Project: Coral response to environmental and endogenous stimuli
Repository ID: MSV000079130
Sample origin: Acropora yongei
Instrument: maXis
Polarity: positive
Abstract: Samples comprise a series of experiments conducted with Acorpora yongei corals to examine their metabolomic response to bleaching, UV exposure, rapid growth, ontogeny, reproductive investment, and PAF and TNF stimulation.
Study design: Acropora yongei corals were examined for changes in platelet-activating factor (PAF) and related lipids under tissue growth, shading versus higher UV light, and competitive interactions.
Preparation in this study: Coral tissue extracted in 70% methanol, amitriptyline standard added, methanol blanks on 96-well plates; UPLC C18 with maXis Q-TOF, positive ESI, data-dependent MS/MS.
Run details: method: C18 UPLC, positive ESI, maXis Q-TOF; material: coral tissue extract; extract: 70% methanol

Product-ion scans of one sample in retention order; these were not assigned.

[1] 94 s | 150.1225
135.1034 100
134.0983 56
95.9509 13
133.9208 12
134.9379 10
94.0635 10
150.1246 10
120.0826 10
136.9385 10
122.0214 9
136.0085 9
107.0729 9
91.0557 8
115.9715 8
122.1005 8
135.1812 8
136.1095 8
116.9315 6

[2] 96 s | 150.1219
135.1050 100
134.0955 94
136.1057 17
119.0729 15
122.0191 15
118.0640 13
120.0818 13
102.9273 12
107.0719 12
146.9280 11
94.0676 11
136.9291 10
136.0409 6
106.0641 5

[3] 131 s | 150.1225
135.1045 100
134.0957 43
136.1069 43
120.0809 27
121.0889 18
118.0662 18
119.0782 17
122.0948 12
105.0602 11
107.0749 11
106.0683 10
134.1212 7
137.8786 6
139.0354 5

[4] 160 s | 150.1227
135.1039 100
134.0965 83
120.0799 22
134.1179 14
108.0842 13
136.1027 11
95.0697 11
134.9405 11
122.0190 10
116.9335 10
121.0865 7
148.1122 5
94.0749 5

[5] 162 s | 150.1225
135.1033 100
134.0969 44
120.0791 37
136.1089 11
106.0682 9
119.0759 9
112.9545 8
117.0724 8
132.0800 8
124.0809 7
116.9314 7
104.0062 6
116.9895 6

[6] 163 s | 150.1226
135.1039 100
134.0970 62
106.0662 16
136.1041 13
133.0864 10
118.0683 10
87.9474 10
107.0461 9
105.0602 9
150.1258 8
107.0728 8
148.1196 8
103.0525 8
94.0788 7
137.9463 7
120.0800 6

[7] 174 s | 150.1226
135.1036 100
134.0969 55
136.1064 19
150.1249 15
120.0816 15
106.0671 7
116.0616 7
107.0714 5
107.0906 4
138.9346 4
119.0717 4
137.1121 4
121.0833 4
95.0720 4
103.0526 3
134.9361 3

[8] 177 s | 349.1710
193.9037 100
284.9601 89
292.9913 70
205.0245 67
218.9512 67
183.1172 66
226.8784 64
283.1086 64
201.9132 63
286.9456 59
231.9363 56
217.0794 55
259.0958 52
160.9543 49
158.9232 48
198.9099 48
331.8783 44

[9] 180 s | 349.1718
313.2090 100
254.9419 94
246.0972 93
287.8770 70
221.9327 69
347.2173 66
239.0152 60
164.9888 30

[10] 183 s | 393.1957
332.8506 100
279.9098 97
195.9263 95
299.9231 95
149.0293 93
190.9470 93
228.0369 93
268.9517 89
301.9531 89
133.9760 86
325.1583 86
300.1334 84
309.8787 82
335.2075 82
195.0665 75
247.9519 72
258.9196 70
273.0929 68

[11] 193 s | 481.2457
377.9428 100
338.9452 96
337.8835 79
384.0220 75
308.1259 72
266.9741 69
379.0811 69
407.0831 66
479.3288 66
230.0246 63
416.9761 62
440.9086 62
247.1502 61
278.1378 59
383.0359 56
316.9283 54
416.8379 49
389.8549 46

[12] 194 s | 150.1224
135.1049 100
134.0957 34
120.0813 15
121.0850 13
150.1263 10
136.1065 9
108.0883 7
123.1008 6
147.0775 6
148.1098 6
125.9858 5
92.0629 5
119.0737 5
91.0537 4
105.0662 4
133.0928 4
106.0641 3

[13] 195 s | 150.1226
135.1035 100
134.0969 60
120.0808 21
136.1070 19
150.1261 17
133.0907 9
117.0908 8
107.0733 8
121.0845 8
135.1280 8
148.1094 8
135.0748 7
97.1201 7
94.0666 7
132.9943 7
105.0623 6
135.0448 6
137.1552 6

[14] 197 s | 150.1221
135.1046 100
134.0960 46
120.0801 16
136.1062 14
105.0571 8
106.0659 7
116.9316 7
107.0741 6
115.0561 6
103.0506 5
104.0510 5
108.0739 5
134.9431 4
120.0466 4

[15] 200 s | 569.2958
408.7875 100
131.0027 81
216.1538 71
176.0343 67
494.0275 64
391.0190 60
523.9492 60
437.8635 53
440.8586 53
148.9564 51
510.4891 47
558.9067 38
563.3051 36
312.0088 33
525.1115 24

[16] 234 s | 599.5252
452.4245 100
223.0932 75
462.4140 75
410.7534 71
428.8692 69
486.4260 64
533.7476 61
325.0900 56
378.8603 56
487.4102 56
420.8539 55
453.2334 55
485.1764 54
486.7865 53
279.1510 52
405.9276 52
557.2941 51
140.1451 46

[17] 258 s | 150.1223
135.1047 100
134.0964 41
120.0806 14
136.1061 10
106.0655 6
133.9530 6
115.9822 5
108.9052 5
107.0732 5
109.0818 5
121.0872 5
123.1032 4
122.0957 4
116.0642 4
116.9293 4
108.0781 4
104.0509 4
124.9938 4

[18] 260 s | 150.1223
135.1038 100
134.0973 45
120.0807 20
136.1095 10
106.0686 5
132.0783 5
119.0738 5
122.0956 4
107.0745 4
94.0653 4
95.0756 4
121.0824 4
117.0606 4
93.0701 3
118.0639 3

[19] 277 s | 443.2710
252.1591 100
360.3557 18
253.1609 17
323.2308 17
360.1895 16
381.1381 15
179.9080 15
235.0627 15
239.1014 15
251.1336 14
304.9209 13
233.1474 12
277.1401 12
124.9494 12
301.1205 12
198.9382 11
311.0222 11
348.8695 10

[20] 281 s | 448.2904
337.2487 100
157.0970 50
241.1580 43
412.2798 42
320.2515 42
186.1312 36
211.1465 31
158.0809 31
187.1482 30
213.1637 29
227.1456 28
295.2448 28
446.2067 26
229.1529 26
228.1462 25
227.1802 25
215.1782 24
225.1640 23

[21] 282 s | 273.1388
271.1861 100
253.1344 67
244.1285 36
235.1250 35
113.9866 29
107.0867 25
213.1302 24
121.1020 19
191.1368 18
262.1479 17
220.1159 16
160.1247 16
222.1325 16
105.0705 15
226.1195 15
231.1389 14

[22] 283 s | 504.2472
253.1493 100
283.1184 85
174.0856 82
323.2731 81
398.3766 73
424.2532 73
277.2124 72
486.1103 72
486.2629 70
367.3665 67
324.1253 66
390.3264 63
139.0141 61
280.2925 59
294.9051 58
181.0466 57
123.0787 53
445.2274 52

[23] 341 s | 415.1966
119.0861 100
135.0813 14
135.0075 13
107.0851 10
266.1323 9
297.9064 9
135.1116 8
104.0670 8
152.1133 8
177.9217 8
262.1153 8
371.0028 8
179.0384 8
105.0703 8
247.1218 8
331.1812 8
316.1986 7
120.0878 7

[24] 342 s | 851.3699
437.1940 100
438.1981 41
609.1142 16
464.3028 15
294.9392 14
417.2603 12
679.7455 12
704.7153 12
158.9622 11
437.2927 11
505.1562 11
226.9530 10
580.8492 9
495.2928 9
437.2552 9
561.8176 9
645.8206 9
695.1959 9

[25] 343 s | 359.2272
188.9170 100
241.2349 100
181.0196 94
256.1437 94
312.1875 94
240.0247 91
301.1403 89
185.1178 85
344.2043 74
287.2012 55
356.4363 43

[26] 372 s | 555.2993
289.1535 100
233.0910 26
290.1590 16
307.1637 13
177.0270 6
234.1004 6
120.9641 3

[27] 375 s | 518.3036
459.2480 100
104.1068 52
313.2698 31
460.2485 29
461.2523 10
253.1051 9
360.2607 9
127.0738 8
117.0950 8
239.2365 8
146.9821 7
173.1365 7
507.5033 7
250.1975 7
289.1443 7
225.0952 7
273.1947 7
402.6503 7

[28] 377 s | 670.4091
184.0721 100
185.0791 13
559.3107 10
211.0953 8
652.4159 8
104.1076 8
223.0959 8
363.8615 7
420.9065 7
573.4529 7
394.4536 7
215.1248 6
458.8641 6
370.9184 6
519.7932 6
335.8887 6
451.8232 6
465.1565 6

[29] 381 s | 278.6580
104.1062 100
184.0707 96
112.9891 50
216.9827 50
149.0245 34
158.0439 34
228.9793 30
266.7500 29
226.0220 28
152.9542 27
212.9480 26
240.0266 26
154.9419 26
180.9487 26
111.9816 25
192.9581 25
200.0230 25
242.0119 24

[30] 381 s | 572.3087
445.2722 100
104.1065 47
504.3444 39
505.3446 26
446.2719 17
469.2310 13
506.3700 13
509.0875 11
317.2086 11
424.2297 11
423.2170 10
377.2471 10
321.2657 9
321.1801 9
295.1687 9
298.8970 9
306.1974 9
139.0753 9

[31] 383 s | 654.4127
184.0758 100
248.8998 19
573.4028 18
178.1269 18
466.0601 17
550.4248 16
189.1450 16
504.3389 16
591.3933 14
467.2725 14
307.0100 13
355.2329 13
504.3710 13
263.0903 13
366.8872 13
139.0779 12
158.9639 12
634.3986 12

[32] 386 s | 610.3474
184.0727 100
369.1890 14
120.0968 12
389.2035 11
185.0764 10
389.8830 10
428.3137 10
473.2404 10
200.9543 9
606.8927 9
343.0359 9
400.8440 9
459.6628 8
247.1036 8
562.3002 8
289.9269 8
326.1822 8
235.1359 8

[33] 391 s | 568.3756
184.0728 100
185.0750 35
258.1071 21
226.9505 21
288.9180 20
169.0861 19
289.1548 19
159.1091 18
389.1995 18
495.1478 17
398.9575 16
566.3422 16
301.1896 16
319.2287 16
296.0551 15
365.2646 15
293.1755 15
351.2265 15

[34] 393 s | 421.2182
146.9810 100
321.1424 91
221.0544 76
203.0447 27
322.1533 18
247.0690 16
291.2159 15
363.1997 15
204.0460 14
164.9939 14
220.9376 14
419.1983 13
140.9639 13
226.9414 12
413.1409 12
139.1152 12
141.0892 12
179.1373 12

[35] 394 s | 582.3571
184.0733 100
426.0470 16
580.3468 16
200.9529 15
226.9474 15
181.0870 15
265.1565 15
332.9560 15
393.2498 15
175.8918 14
347.2283 14
151.0356 14
222.9418 14
361.2627 13
321.1480 13
479.2770 13
547.8588 13
280.1630 12

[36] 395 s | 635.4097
184.0721 100
226.9564 13
295.2200 13
366.1374 13
125.0050 11
148.0955 11
286.1674 10
583.3759 10
185.0776 10
349.1742 10
239.0920 10
503.2891 10
596.7764 10
298.9348 9
538.3326 9
596.4020 9
98.0973 9
279.1911 9

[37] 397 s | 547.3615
307.2223 100
150.1320 86
263.9298 85
542.1306 85
279.1913 82
303.1754 82
292.8927 80
459.2234 77
170.9311 76
319.0652 73
211.0987 70
344.2164 68
396.1640 67
135.0078 65
193.1176 65
233.0957 65
444.8546 61
457.2552 61

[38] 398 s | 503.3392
487.3271 100
325.9089 91
365.2153 86
380.2099 85
414.2541 85
178.0920 83
212.1611 82
459.2658 80
405.3828 79
366.2045 77
366.2312 76
371.1606 76
345.2397 73
188.9203 71
224.0933 71
339.2240 70
315.8030 67
445.2725 67

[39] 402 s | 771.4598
439.1055 100
511.8032 93
482.8824 87
184.0675 86
550.2275 86
158.9684 84
104.1118 76
226.9534 76
590.9952 75
123.0480 74
324.8534 71
467.3145 70
484.3485 70
507.3556 70
561.8279 70
427.2431 66
528.8397 62
562.8000 62

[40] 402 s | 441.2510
419.1897 100
179.0733 95
283.1756 94
420.0665 78
371.1627 77
403.9895 73
419.2389 72
244.7845 71
439.2724 71
386.1428 70
236.9060 68
383.1438 67
107.9664 65
401.1636 65
438.2224 65
253.1432 63
256.0806 61
261.1500 61

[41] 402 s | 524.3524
184.0721 100
227.2053 16
431.2715 13
115.0732 11
163.0110 11
231.9302 11
319.2214 11
495.2537 11
239.0919 10
204.9276 10
467.3747 10
104.1057 9
166.0974 9
185.0763 9
213.1478 9
300.9062 9
124.9961 9
168.9359 9

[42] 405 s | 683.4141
138.0750 100
419.2390 100
351.0995 95
427.8975 95
471.0563 95
373.2443 93
375.0740 92
251.1272 90
569.8426 89
220.1072 87
335.1312 85
327.1460 84
491.3289 82
161.0908 80
626.3411 80
681.3562 80
184.0719 74
488.3337 74

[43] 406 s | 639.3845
353.1053 100
184.0740 96
637.4166 74
144.0764 64
455.8736 59
325.1553 55
490.8135 53
317.2196 52
435.3029 52
371.1476 50
384.7018 49
537.2442 49
336.9667 47
415.8318 47
377.2321 44
426.8325 44
364.2463 43
326.2112 42

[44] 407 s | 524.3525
184.0735 100
104.1082 25
185.0769 11
506.3548 9
341.3069 6
105.1107 6
124.9969 5
342.3083 5
507.3633 5
258.1049 4
84.9262 4
359.9857 4
490.3149 4
301.1444 3
233.1506 3
490.8134 3

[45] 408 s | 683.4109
500.0403 100
325.0440 92
438.3308 80
593.3012 80
681.4174 79
443.8647 78
407.2245 75
158.9636 74
389.2665 71
424.3075 68
546.3616 68
219.0988 67
107.9686 66
267.1242 66
392.8872 64
501.3361 64
387.2822 63
301.1207 62

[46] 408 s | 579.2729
301.1399 100
184.0746 57
302.1442 31
303.1389 8
118.0923 8
185.0741 8
104.1038 8
195.1030 7
236.9308 7
487.2838 7
123.1188 7
337.1347 7
518.3802 7
245.0963 6
384.9203 6
477.3885 6
320.1933 6
246.0881 6

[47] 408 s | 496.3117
380.8936 100
252.0776 84
493.8293 84
301.1570 80
263.0610 79
247.2070 78
132.9072 76
489.5092 75
158.1267 74
488.2903 74
361.3085 72
467.2936 72
395.2695 70
390.1308 68
409.2390 67
494.4044 67
431.3010 66
158.9636 64

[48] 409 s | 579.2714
301.1407 100
302.1428 23
184.0702 21
337.1967 4
577.4282 4
303.1462 4
577.2590 3
302.3616 3
577.3905 3
304.1430 3
490.3680 3
133.1000 3

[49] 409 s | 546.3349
487.2809 100
104.1046 52
488.2858 52
341.3029 36
146.9822 23
270.3189 21
149.0951 15
105.1113 14
315.7325 13
207.1016 13
446.7749 12
249.1067 12
291.2209 12
336.7217 12
301.1458 11
401.6532 11
357.2608 11
490.2931 11

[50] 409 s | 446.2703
437.1772 100
304.8792 94
123.0768 93
301.1359 82
435.8509 82
237.1850 81
279.2147 76
312.8676 75
232.9226 72
267.1859 71
405.1628 71
376.8184 68
389.2231 65
345.2770 63
444.1749 63
115.9523 60
346.2280 57
354.3178 56

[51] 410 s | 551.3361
262.9221 100
321.2375 86
251.1274 83
278.8989 83
353.1575 79
301.1483 73
184.0737 72
277.1766 70
505.2650 69
418.9013 68
112.0428 66
149.1319 66
266.9030 66
493.3562 65
279.1981 63
323.0842 63
328.2775 63
335.2262 63

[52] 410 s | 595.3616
149.1437 100
392.8990 94
184.0698 90
420.3240 90
239.9639 76
549.2716 76
317.1167 74
464.2784 74
516.2391 72
319.2182 71
324.8915 69
305.9157 66
298.1718 65
301.1552 65
330.9295 65
342.8944 65
442.8715 65
262.9319 63

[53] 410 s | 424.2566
220.9338 100
365.2343 71
158.9642 68
422.3199 68
296.1545 63
149.0247 62
384.1904 60
301.1448 59
105.0685 57
311.9285 57
405.2570 57
402.2438 55
149.1389 53
217.0005 53
419.1846 53
407.3088 52
377.9319 49
288.9181 43

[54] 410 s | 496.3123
494.3573 100
157.0496 81
478.2976 81
271.1039 71
404.4741 71
226.9776 70
221.1181 68
226.9491 68
465.3253 68
431.8301 67
197.0760 66
222.0129 66
359.7856 65
395.3169 65
494.3159 63
321.6692 62
324.9004 62
357.2722 62

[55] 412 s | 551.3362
123.1118 100
312.8633 100
548.3631 100
119.0845 98
232.9038 97
492.3697 95
521.3236 92
539.3574 92
391.3099 90
549.4148 87
516.8212 85
159.1213 80
115.9607 78
491.3016 77
184.0661 75
476.8525 75
507.2205 75
520.2563 75

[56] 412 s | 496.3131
436.0576 100
456.2080 92
97.0631 91
148.9563 91
295.2161 86
438.3546 82
327.9270 80
395.8146 80
107.0727 77
388.4570 77
158.9615 75
295.2606 74
226.9541 72
440.2901 72
352.1924 71
304.8855 69
451.1763 69
492.0120 66

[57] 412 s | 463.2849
156.0783 100
311.1725 88
367.7021 85
405.2820 85
254.1445 82
194.9357 81
214.1249 81
401.1619 78
337.1529 74
461.2646 74
282.1481 73
308.1502 71
321.0619 71
213.0458 68
262.9336 66
304.8472 66
224.1049 63
256.8898 59

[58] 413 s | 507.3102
262.9277 100
288.9273 100
307.1167 99
211.0981 90
163.1098 88
177.0917 84
404.7770 84
371.1483 75
181.0223 72
419.1932 72
487.0273 71
293.1508 69
467.3092 69
492.1309 69
447.3080 68
236.9361 63
253.9127 63
326.8897 62

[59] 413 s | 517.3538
274.1161 100
239.1653 90
252.1241 88
346.8086 87
226.9439 83
167.1066 81
486.2458 81
244.9802 78
108.9631 77
350.8750 74
371.1789 74
424.2733 72
510.1106 71
515.2386 65
262.9213 64
329.1352 64
377.2153 59
403.0891 58

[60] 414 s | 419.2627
392.6532 100
297.0687 97
214.9234 90
104.1075 76
331.1555 75
333.1732 75
243.0248 71
347.1830 69
360.2715 69
131.0822 68
171.0659 65
226.0753 65
170.9774 63
233.0586 60
162.9650 59
353.9160 57
291.1710 56
404.2567 56

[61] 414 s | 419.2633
293.1322 100
329.2549 81
358.2277 76
127.0334 64
200.1017 62
160.9240 56
181.0869 56
278.8951 55
341.2501 53
401.2978 53
262.9217 49
284.9264 47
155.0682 46
344.0092 44
313.1981 40
380.9356 32
245.1395 31

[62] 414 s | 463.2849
284.9062 100
109.0984 93
294.3076 89
129.9911 81
291.1545 81
199.0923 78
280.9261 76
174.9270 74
283.0985 71
461.2081 69
182.0818 68
403.3096 68
244.1403 67
310.1555 67
329.2332 64
286.9084 63
393.1548 63
406.2966 61

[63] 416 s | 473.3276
220.0215 100
200.9547 96
135.0054 88
451.2700 81
254.9163 78
407.1638 78
268.8767 74
306.8907 74
315.9691 72
391.2592 70
318.9619 68
210.9685 67
310.9131 67
372.8956 67
224.9043 65
399.1639 65
455.3206 64
387.3091 62

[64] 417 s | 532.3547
473.2991 100
104.1073 29
474.3045 21
475.3065 6
105.1123 4
146.9825 4

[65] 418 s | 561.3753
295.1909 100
104.1058 82
155.1131 81
525.3449 77
256.1031 76
331.1177 73
503.8166 72
243.0752 71
431.3174 67
313.1898 63
349.2303 63
237.0655 62
308.1719 62
411.2503 62
340.2073 61
313.0577 59
388.2814 57
392.3114 57

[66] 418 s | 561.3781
311.1910 100
111.0047 79
436.2335 76
300.9137 67
297.2321 66
392.2525 63
216.9215 59
363.1722 59
292.8930 57
359.0576 57
295.1909 56
451.2496 55
285.1521 52
289.1499 50
559.2318 49
377.2940 46
178.1002 44
238.0012 44

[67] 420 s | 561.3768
235.1238 100
220.9346 98
295.1958 98
463.2712 98
499.3685 93
425.2016 92
361.2253 90
295.0836 88
297.2292 88
473.3618 88
495.3430 83
525.3496 83
376.8803 81
376.2972 80
483.3161 76
123.0415 75
559.3667 75
321.0592 73

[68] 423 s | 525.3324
157.0919 100
479.2501 85
385.1809 81
387.0501 80
452.7502 77
123.1185 76
522.3557 75
431.3577 73
221.1918 70
296.1538 70
446.3534 68
352.3381 65
442.1880 65
397.7135 61
428.8813 58
302.1084 57
477.1960 57
389.0495 56

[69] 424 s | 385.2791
345.2542 100
108.0160 93
123.0368 87
314.9438 76
157.0172 74
325.3339 74
169.0522 72
178.0228 60
262.1252 54
141.0961 50
324.3296 50
287.1241 46
363.0841 39

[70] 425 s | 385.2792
209.1307 100
147.0821 85
383.2145 85
160.9186 78
248.0548 73
158.9229 72
194.0890 72
270.9162 67
146.0629 63
338.3440 57
343.1159 51
355.1300 49
175.0267 42
147.1135 40
215.1480 34
302.9527 28
273.1317 24

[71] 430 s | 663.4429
184.0722 100
661.4376 31
554.7986 23
594.3439 18
126.0911 17
528.0947 16
385.1780 15
360.8699 15
267.1242 14
431.1109 14
661.4884 14
304.9037 14
363.2935 14
294.9264 14
321.1749 14
603.4806 14
388.2580 12
479.3603 12

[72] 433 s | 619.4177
179.0680 100
349.1779 88
561.3611 88
377.1968 85
422.8735 83
105.9925 82
132.9920 82
599.4436 82
533.4079 76
505.3092 74
309.1961 72
463.3393 72
290.2556 70
544.8537 70
200.9417 68
417.3016 67
377.2316 63
322.2689 62

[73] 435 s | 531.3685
445.3430 100
274.1804 85
285.9228 78
324.8798 75
526.1130 73
515.3727 71
253.0999 64
104.1082 61
301.1422 61
312.0277 61
135.1216 59
297.1460 59
354.9072 59
437.8154 59
262.9229 56
335.1797 56
529.3839 55
240.1187 53

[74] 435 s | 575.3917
288.2461 100
415.3013 100
281.2143 98
249.1577 94
573.3766 92
304.9149 89
267.1282 87
372.9047 84
457.3077 84
391.0325 82
448.9916 82
95.0876 79
403.2834 79
279.1523 76
279.1290 73
310.1779 73
419.3017 68
335.6718 66
